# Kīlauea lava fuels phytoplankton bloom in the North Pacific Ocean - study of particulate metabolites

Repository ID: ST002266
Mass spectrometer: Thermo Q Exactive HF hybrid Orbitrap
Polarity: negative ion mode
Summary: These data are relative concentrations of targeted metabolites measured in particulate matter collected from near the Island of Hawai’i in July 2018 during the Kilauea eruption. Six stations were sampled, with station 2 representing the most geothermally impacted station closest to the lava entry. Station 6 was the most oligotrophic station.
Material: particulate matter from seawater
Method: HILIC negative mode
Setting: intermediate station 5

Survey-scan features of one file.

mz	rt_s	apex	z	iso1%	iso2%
100.0393	5	3.4e5	-	-	-
165.0187	5	2.8e5	-	-	-
114.0186	5	2.5e5	-	-	-
74.0236	5	2.2e5	-	-	-
89.0232	5	1.8e5	-	-	-
99.0076	5	1.7e5	-	-	-
94.9127	5	1.6e5	-	-	-
94.0288	5	1.5e5	-	-	-
112.0029	5	1.5e5	-	-	-
138.0302	5	1.2e5	-	-	-
68.9946	5	1.2e5	-	-	-
94.9939	5	1.1e5	-	-	-
122.0238	5	1.0e5	-	-	-
227.8320	5	1.0e5	-	-	-
139.0027	5	9.1e4	-	-	-
127.0027	5	8.8e4	-	-	-
140.0459	5	6.5e4	-	-	-
88.0029	7	3.4e5	-	-	-
63.9914	7	2.3e5	-	-	-
101.0233	8	2.2e5	-	-	-
115.0390	8	2.1e5	-	-	-
87.0189	8	1.6e5	-	-	-
92.0494	9	2.7e5	-	-	-
314.7853	9	2.5e5	-	-	-
256.8466	9	9.0e4	-	-	-
129.0548	9	8.6e4	-	-	-
185.0102	9	7.3e4	-	-	-
117.0182	10	3.3e5	-	-	-
292.8369	10	3.1e5	-	-	-
336.3279	10	2.1e5	-	-	-
227.8270	10	1.7e5	-	-	-
250.1451	10	1.4e5	-	-	-
138.9095	10	1.2e5	-	-	-
224.0386	10	7.0e4	-	-	-
400.7637	11	1.4e5	-	-	-
283.6378	11	1.3e5	-	-	-
339.7970	11	1.1e5	-	-	-
281.2490	11	1.1e5	-	-	-
135.0349	11	8.9e4	-	-	-
118.9259	13	3.5e5	-	-	-
